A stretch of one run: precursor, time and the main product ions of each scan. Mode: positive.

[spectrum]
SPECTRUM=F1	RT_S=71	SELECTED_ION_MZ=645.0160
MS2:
309.8966|404
352.9301|425
388.0304|489
390.4122|787
418.1802|595
440.8749|1000
457.0349|702
517.0955|447
564.9803|404
569.3538|595
584.8596|553
588.5209|404
591.8953|362

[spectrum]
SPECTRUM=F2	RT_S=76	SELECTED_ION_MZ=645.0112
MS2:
164.9209|514
324.9045|514
393.6889|743
421.8514|572
422.1025|686
445.9046|915
465.4624|1000
492.6754|486
546.0811|657
548.9397|972
560.3893|600
561.0359|829
595.7034|629
627.7664|686
642.0129|686

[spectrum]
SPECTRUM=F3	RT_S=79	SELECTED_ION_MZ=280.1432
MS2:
85.1039|63
92.0574|70
109.0615|78
116.0706|855
119.0345|59
119.0519|100
130.8948|156
132.9685|70
136.0771|1000
141.1325|137
144.9819|89
155.9738|115
171.0801|78
199.0916|96
270.0348|89

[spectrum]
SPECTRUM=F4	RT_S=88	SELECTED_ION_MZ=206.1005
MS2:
115.0528|11
117.0564|11
117.0733|11
118.0664|127
128.9534|12
132.0822|67
141.0317|13
142.0650|56
143.0718|49
144.0823|140
145.0857|22
146.0609|615
147.0669|12
159.0930|130
160.0769|11
163.0969|14
170.0584|66
188.0710|1000
189.0732|161
190.0714|16
193.0218|14

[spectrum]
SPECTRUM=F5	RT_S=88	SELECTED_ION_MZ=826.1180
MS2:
145.0828|56
167.9330|75
186.9646|56
188.0711|54
189.0790|56
205.0950|214
207.0482|54
210.9225|68
227.0358|54
312.0059|59
327.9682|47
349.9734|52
350.0225|59
356.9187|87
367.9999|59
373.9090|80
391.9259|52
392.4522|66
393.9760|99
400.1009|73
412.4797|78
413.9800|49
416.9460|61
457.0831|49
458.9815|61
473.5615|71
499.5298|68
516.8776|54
518.9067|73
588.0388|78
621.8164|71
622.0255|1000
623.0383|282
624.0584|54
641.4958|47
645.0344|66

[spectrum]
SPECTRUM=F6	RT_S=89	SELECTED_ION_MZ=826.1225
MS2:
118.0663|38
146.0593|86
188.0706|156
189.0639|39
205.0550|34
205.0979|100
206.0993|40
209.0797|36
246.9190|34
267.9409|36
272.9926|51
274.9507|31
289.9449|70
314.9913|35
333.9467|50
342.0283|35
351.4302|29
387.8810|30
405.9917|40
411.9752|38
442.9511|34
470.9305|38
475.9846|33
521.6462|33
540.0057|149
558.0079|29
621.7992|44
621.8943|31
622.0286|1000
623.0426|80
624.0233|36
644.0047|91
648.0543|31
654.0453|31
664.9447|29
703.9416|31

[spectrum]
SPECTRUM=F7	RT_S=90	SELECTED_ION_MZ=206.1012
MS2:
115.0544|19
118.0658|104
130.0638|17
132.0800|55
142.0625|19
143.0726|34
144.0798|46
146.0606|350
147.0653|13
159.0930|75
160.0933|15
170.0593|39
188.0707|1000
189.0737|105
206.1022|11

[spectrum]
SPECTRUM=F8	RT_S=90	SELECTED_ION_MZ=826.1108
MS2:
118.0652|34
144.0809|53
146.0576|109
146.0786|43
167.9435|36
168.9454|40
188.0718|183
202.9633|57
204.0918|34
205.0967|225
206.1024|87
229.9227|37
247.9258|59
253.0839|40
287.9508|74
292.9358|53
325.9403|34
341.0253|39
352.0157|40
353.9672|33
371.9735|46
411.9796|40
424.4667|56
447.8669|36
455.9875|46
493.1374|37
518.9490|67
540.0185|83
554.6039|46
590.0162|34
621.5630|34
622.0275|1000
623.0295|120
644.0067|119
645.0005|59
647.0239|43

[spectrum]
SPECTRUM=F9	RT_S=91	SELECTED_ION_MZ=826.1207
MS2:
118.0637|33
148.0651|27
159.0835|31
188.0730|242
189.0768|24
205.0951|227
206.0188|31
206.1057|37
210.9236|31
227.0269|25
245.9327|30
248.9134|37
267.9439|32
269.9384|40
288.0177|44
289.9326|29
313.2062|29
331.9556|55
349.9770|29
351.9212|38
370.9567|24
413.9759|25
415.9704|45
468.2004|29
470.9388|24
477.9930|32
556.7772|27
587.4562|38
622.0272|1000
622.1223|37
623.0338|116
624.0307|45
644.0138|33
648.5063|38
718.6071|33
780.0378|24

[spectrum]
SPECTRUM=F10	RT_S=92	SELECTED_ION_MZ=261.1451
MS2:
84.0487|143
86.0971|674
87.0982|151
130.0837|62
130.9984|47
132.1006|1000
133.1035|143
136.0726|60
170.1120|60
175.0025|49
177.9488|47
193.0182|83
198.1157|328
199.1198|125
213.0999|89
217.1380|52
228.0172|83
233.0472|57
234.9477|96
239.0824|89
244.1173|198
245.1214|94
247.0005|76
258.1418|44
261.1417|615

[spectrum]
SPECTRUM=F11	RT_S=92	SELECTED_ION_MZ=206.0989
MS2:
115.0566|28
116.0571|12
117.0595|18
118.0664|193
130.0610|21
132.0806|103
142.0663|44
143.0744|40
144.0427|16
144.0804|139
146.0321|13
146.0603|450
147.0650|40
159.0930|122
160.0944|13
170.0607|73
188.0717|1000
189.0760|106

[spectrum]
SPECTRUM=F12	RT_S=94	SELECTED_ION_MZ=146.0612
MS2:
84.9572|73
100.1180|115
118.0649|1000
119.9776|63
123.0216|58
128.1073|44
146.0624|971

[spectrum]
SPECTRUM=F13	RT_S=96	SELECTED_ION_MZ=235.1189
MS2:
88.0787|77
113.0417|80
116.0651|69
119.0727|524
121.0364|61
131.0524|104
139.0537|109
162.0624|48
166.0768|69
172.1251|117
172.9363|61
180.9152|106
181.0166|53
181.0914|74
190.1235|1000
191.1167|106
193.0234|69
203.8804|109
213.9362|72
215.8821|56

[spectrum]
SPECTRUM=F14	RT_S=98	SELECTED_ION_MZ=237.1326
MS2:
78.0646|61
100.0744|52
118.0704|101
119.0744|289
120.0780|54
130.9996|61
133.0876|49
146.0649|63
149.0629|52
160.9115|83
163.1281|47
172.1120|161
183.0349|78
190.0776|61
190.1242|1000
191.1126|54
203.9408|56
208.0540|38
210.8723|61
221.0496|40
232.8791|101

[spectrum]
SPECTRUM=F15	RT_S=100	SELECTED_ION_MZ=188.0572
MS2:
74.9507|22
91.0540|28
97.9711|17
109.9014|17
115.0560|84
116.0774|28
117.0573|30
118.0659|427
119.0662|33
120.0462|23
120.9485|16
124.9662|13
128.9513|21
136.9557|13
141.9571|16
141.9805|18
142.0674|121
143.0733|92
144.0800|224
145.0818|19
145.9357|22
146.0304|26
146.0607|1000
146.9628|16
147.0318|22
147.0661|41
163.9362|36
163.9658|14
170.0619|125
179.1154|18
181.9563|14

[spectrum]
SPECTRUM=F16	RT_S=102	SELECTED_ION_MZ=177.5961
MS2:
91.0503|298
94.0424|202
95.0475|306
130.0541|323
132.9526|210
137.0701|194
140.0459|226
141.0643|436
145.0699|323
152.0913|210
155.0693|1000
163.0335|202
165.1001|444
169.0941|242

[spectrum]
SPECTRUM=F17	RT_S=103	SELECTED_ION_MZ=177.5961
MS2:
94.0471|135
125.0050|67
128.9597|81
131.0024|44
132.0105|71
134.9550|52
139.0868|42
149.0091|67
151.0863|67
155.0201|79
155.0681|1000
162.9687|94
165.0606|116
165.1003|101
169.0907|54

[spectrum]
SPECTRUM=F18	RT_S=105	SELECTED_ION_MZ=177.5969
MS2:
94.0406|260
105.9179|95
119.0486|170
123.0925|99
125.0069|83
136.9323|106
139.0850|52
146.0668|187
151.0832|64
152.0872|59
154.0325|45
155.0688|1000
156.0364|38
160.0405|50
166.9923|40
170.0904|52
173.0710|66

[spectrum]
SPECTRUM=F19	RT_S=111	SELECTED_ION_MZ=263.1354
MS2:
97.9915|15
133.1040|20
139.0596|18
170.9070|15
174.9935|15
179.9943|16
205.0493|15
216.0874|10
224.8980|16
233.2883|15
242.9006|12
245.2019|11
256.7726|12
261.1314|1000
263.1360|255

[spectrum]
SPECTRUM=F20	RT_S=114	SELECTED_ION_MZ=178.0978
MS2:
94.0423|539
111.0815|75
114.9851|85
119.0500|114
122.0634|53
125.0094|97
125.0290|70
125.0707|112
128.0104|56
130.9511|68
132.0052|104
132.0834|75
138.9880|39
140.0695|243
143.0426|68
145.0807|85
146.0622|175
149.0100|51
155.0670|1000
165.0991|83
169.1027|104
170.0921|49
173.0752|39
178.0940|85

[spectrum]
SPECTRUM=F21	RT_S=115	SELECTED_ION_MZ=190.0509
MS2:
116.0523|27
116.9674|22
126.9372|22
129.0508|18
139.9870|22
144.0457|232
145.0144|21
145.0472|26
162.0542|338
162.9951|21
163.0605|34
163.9155|31
165.9836|21
166.9806|27
167.9778|39
172.0371|55
190.0485|1000

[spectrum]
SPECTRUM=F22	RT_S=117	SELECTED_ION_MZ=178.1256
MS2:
94.0409|248
95.0472|58
119.0520|67
125.0051|43
125.9537|45
126.0549|69
128.0529|47
137.1115|54
139.0829|125
142.0308|101
146.0611|282
151.0917|174
152.0928|60
154.9483|54
155.0680|1000
165.1036|56
168.1071|81
171.9453|54
173.0734|63
175.0736|65
178.1237|799

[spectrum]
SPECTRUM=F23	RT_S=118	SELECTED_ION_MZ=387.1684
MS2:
125.0019|53
130.0532|64
138.0890|137
141.0465|48
142.0419|46
144.0784|87
147.0333|49
159.0581|69
176.0508|260
189.0827|56
190.1106|59
194.0419|46
201.0060|46
207.1036|81
209.1029|46
223.0925|66
224.0995|109
230.0550|71
239.1562|71
245.0669|53
249.0736|53
263.1296|49
270.0957|66
277.1182|63
279.1165|74
291.1068|54
296.1161|97
315.1494|1000
316.1494|221
317.1574|79
324.1198|89
333.1563|61
342.0985|71
351.1707|163
369.1567|66
387.1727|310

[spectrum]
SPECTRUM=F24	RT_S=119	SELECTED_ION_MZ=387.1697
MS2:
98.0826|37
109.0806|29
110.0989|44
111.0827|27
125.0078|71
130.0580|56
131.0547|38
135.0882|27
138.0978|62
144.0800|49
147.0265|27
152.0312|23
161.0570|24
165.0992|39
167.0650|32
176.0493|225
177.0250|25
177.1102|41
178.0457|28
189.1010|27
203.1049|94
230.0579|47
235.1094|24
263.1354|52
289.1686|24
292.1291|39
315.1485|1000
316.1504|128
317.1607|42
318.9990|27
339.7365|27
351.1656|152
369.2214|25
370.1708|30
379.4582|27
387.1701|43

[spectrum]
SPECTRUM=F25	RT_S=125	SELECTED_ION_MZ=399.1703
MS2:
103.0330|87
110.0954|75
115.0405|70
115.9572|127
125.0057|514
126.0796|59
127.0517|63
127.0912|63
130.0580|63
138.0544|77
144.0708|59
151.0196|59
153.0403|103
169.0439|61
177.0564|63
185.0311|89
189.1031|59
192.0920|131
218.1032|108
223.0942|136
231.1450|85
232.0836|103
248.0176|61
250.8442|70
260.0677|94
263.0919|73
275.0571|73
275.1374|265
277.1567|75
352.1380|70
352.1696|124
353.1913|73
354.1150|362
355.1292|92
368.0022|101
399.1734|1000

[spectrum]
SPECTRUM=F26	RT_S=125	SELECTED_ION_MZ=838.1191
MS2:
130.0684|46
144.0818|306
145.0828|108
184.0820|39
206.9500|39
215.0968|50
217.0958|477
271.0547|53
285.9534|42
289.9420|48
319.9904|43
331.9546|39
343.0866|50
349.1486|57
351.1218|40
351.9463|60
372.8582|39
391.9653|42
429.9881|40
435.9817|53
473.0470|40
543.1016|45
558.0066|87
616.0009|45
621.8690|60
622.0288|1000
622.5436|45
623.0342|107
623.0770|68
623.1292|43
624.0292|93
666.1526|50
684.6365|48
745.4023|45
749.1716|40
788.8422|59

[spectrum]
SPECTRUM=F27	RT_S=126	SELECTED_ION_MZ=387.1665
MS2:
118.0457|20
124.0745|36
125.0074|212
130.0577|102
138.0908|94
144.0775|48
148.0788|31
152.0274|22
153.0375|38
155.0433|22
159.0615|36
161.0567|35
176.0502|408
177.0998|45
191.1186|68
193.1000|37
202.0891|39
203.0616|23
213.1075|23
220.0939|47
223.0928|28
224.0963|92
230.0630|53
231.0585|23
253.1039|46
254.0973|26
263.1410|119
270.0906|86
271.0917|31
279.1125|49
315.1487|1000
316.1493|70
351.1421|24
352.1643|24
369.1623|38
387.1624|26

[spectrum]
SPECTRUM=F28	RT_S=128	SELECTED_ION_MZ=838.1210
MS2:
126.0552|43
144.0780|179
145.0850|32
147.1149|33
172.1197|35
204.0820|31
207.0203|31
217.0991|359
219.1378|46
245.9324|46
271.0045|43
301.9745|37
353.9587|48
370.2155|32
379.1539|44
393.9730|32
394.1806|33
415.9713|31
417.1918|32
477.9888|74
486.9955|39
493.0106|32
545.5172|43
573.4589|51
574.8351|50
622.0348|1000
622.1953|40
623.0307|179
654.9750|56
705.9950|46
707.2121|32
769.5469|32
773.1748|37
773.6434|42
823.7537|40
834.6913|42

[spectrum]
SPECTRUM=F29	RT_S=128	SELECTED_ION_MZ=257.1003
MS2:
86.0840|36
95.0141|54
116.0671|33
135.8609|50
144.9824|29
150.9704|35
175.1265|86
178.0542|38
187.1782|40
196.0977|35
197.1278|96
215.0708|35
215.1453|36
217.0379|51
225.1228|28
235.0450|92
235.1513|38
236.0641|65
239.1489|65
253.0535|29
257.1006|1000

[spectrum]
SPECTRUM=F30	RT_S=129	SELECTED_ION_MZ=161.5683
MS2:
91.0229|201
100.0294|428
100.9905|340
105.0348|126
113.0361|163
126.0453|434
128.9848|113
135.0515|145
139.0524|1000
139.9790|113
145.0153|138
148.0587|390
148.1482|119

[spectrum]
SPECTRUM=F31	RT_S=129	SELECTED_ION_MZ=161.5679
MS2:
82.9823|66
84.9477|61
91.0212|91
100.9921|122
104.0321|56
113.0344|47
115.0060|47
117.0397|96
122.0444|70
126.0429|389
133.1088|56
135.0463|70
139.0256|84
139.0522|1000
139.9799|59
140.0573|94
144.9743|54
145.0171|237
147.0501|73
148.0584|213
153.1222|63

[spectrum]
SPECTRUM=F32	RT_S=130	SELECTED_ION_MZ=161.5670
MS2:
96.9382|43
100.9925|55
104.0293|160
113.0377|123
126.0452|480
135.9468|45
139.0523|1000
140.0519|75
143.0014|77
145.0169|125
148.0597|376
150.0493|63

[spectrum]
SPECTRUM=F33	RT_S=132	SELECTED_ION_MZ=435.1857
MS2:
97.0644|43
125.0940|40
144.0849|48
145.0176|49
169.0940|40
171.0350|48
172.0507|34
177.0440|37
183.1493|42
199.0780|53
221.0381|36
225.0742|93
225.1288|42
226.8656|34
231.1106|36
238.1221|34
247.0442|40
247.1200|46
287.0064|39
293.1256|91
299.0789|39
303.0984|36
312.1322|54
317.1161|43
321.1190|74
322.1367|36
339.1407|54
347.1693|349
348.1727|91
353.0377|49
389.8867|37
391.1947|43
393.2014|39
417.2014|53
432.9643|54
435.1847|1000

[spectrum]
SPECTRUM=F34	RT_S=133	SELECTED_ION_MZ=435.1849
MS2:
120.9959|45
129.0933|44
139.1004|94
166.0429|54
171.0268|61
177.0429|44
179.0615|71
197.0733|59
207.0585|80
238.0722|47
239.0277|41
244.0529|36
249.1227|39
250.9104|36
253.1312|36
255.0845|44
287.0732|42
293.1281|42
301.0693|36
303.1081|48
311.0849|70
321.1248|180
322.1456|42
332.1666|53
340.1514|48
347.1696|591
348.1727|86
352.1262|42
357.2233|41
374.1460|41
391.1782|70
392.2006|50
393.1948|45
407.1882|42
433.0721|38
435.1844|1000

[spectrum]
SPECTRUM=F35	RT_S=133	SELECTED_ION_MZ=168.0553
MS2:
84.9576|165
97.9668|69
105.0424|73
112.9899|63
114.9691|76
120.0269|76
120.0468|122
124.0288|99
125.9933|135
126.0459|178
132.0331|122
139.0524|356
144.9675|96
147.0409|106
151.0358|99
162.9689|76
168.0528|1000

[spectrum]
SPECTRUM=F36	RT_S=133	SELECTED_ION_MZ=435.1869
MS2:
76.0207|45
110.0169|67
122.0318|38
125.0113|39
143.0391|98
153.0270|63
171.0365|65
198.0522|41
204.9671|41
207.0522|94
215.0499|36
217.0431|43
221.1161|42
225.0612|36
247.1203|128
247.9899|38
258.9286|46
264.0869|39
287.1063|38
301.1393|56
319.0145|39
319.1483|39
321.1214|316
322.1405|39
323.1449|38
338.0768|80
339.1313|90
340.1313|53
347.1693|497
348.1714|128
360.6824|43
368.1309|48
370.0754|45
391.2089|41
399.2047|43
435.1844|1000

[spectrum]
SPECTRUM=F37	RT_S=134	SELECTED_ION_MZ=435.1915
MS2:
109.0138|80
147.0563|71
153.0292|165
157.9958|116
158.0589|105
161.0509|247
171.0300|108
172.0395|91
179.0560|80
189.0405|88
214.0123|82
220.9803|77
221.0182|105
221.1258|80
233.0346|97
233.1461|77
246.2941|77
258.1158|99
275.1183|142
278.0931|99
285.1028|91
293.1286|222
303.1234|111
321.1200|222
321.9973|80
340.1307|85
347.1670|409
353.0231|80
353.1028|119
383.1165|82
389.2280|85
392.1285|77
395.1029|134
417.1082|99
418.1846|91
435.1907|1000

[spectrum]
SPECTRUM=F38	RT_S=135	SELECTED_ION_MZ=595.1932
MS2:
109.0310|84
125.0050|345
138.0913|184
159.0744|78
170.0496|78
176.0559|123
202.0901|134
204.0827|81
227.1014|81
231.0985|150
232.1130|89
257.1263|131
263.1408|81
276.1001|148
305.0582|139
315.1681|95
333.2260|81
336.9817|92
344.1102|97
383.0792|111
390.1139|131
417.1784|97
430.1426|306
444.1279|100
460.1518|95
461.1264|92
471.1605|794
472.1575|111
482.2282|159
487.2014|89
489.1528|161
504.1207|117
550.1342|181
556.8307|81
581.3065|81
595.1980|1000

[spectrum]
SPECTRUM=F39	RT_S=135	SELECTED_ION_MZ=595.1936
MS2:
125.0066|431
126.0079|69
135.0274|67
138.0917|144
169.0364|64
185.1038|85
187.0879|74
187.1147|72
191.0698|72
197.0504|72
230.0736|100
233.1300|77
246.0408|72
289.0992|87
307.0700|72
331.1232|77
332.8204|79
344.0495|67
349.1792|82
381.0618|100
410.8747|67
430.1457|197
431.1525|115
432.1606|87
442.1092|90
457.1510|103
458.1642|182
471.1674|403
472.1810|179
504.1425|156
507.1412|69
508.7627|64
550.1296|123
577.1824|110
579.1639|69
595.1960|1000

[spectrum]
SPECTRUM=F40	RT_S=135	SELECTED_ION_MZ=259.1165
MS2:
84.9589|109
99.0296|59
100.1165|57
102.0594|48
118.0687|67
127.0370|38
129.0661|44
136.0426|49
137.0933|67
140.0846|38
156.1008|59
158.0941|42
173.0110|63
175.1176|55
180.0822|32
187.0336|53
188.0412|55
190.0456|63
197.1291|99
198.1333|55
202.1104|75
212.2354|42
215.1553|40
220.0245|63
235.0435|75
238.1166|61
247.1002|65
253.0679|55
259.1151|1000

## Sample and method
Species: Homo sapiens
Acquired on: maXis impact HD
Sample: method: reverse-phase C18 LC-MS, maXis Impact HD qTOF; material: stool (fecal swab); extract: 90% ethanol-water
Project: American Gut Phase 1 - Metabolomics
Repository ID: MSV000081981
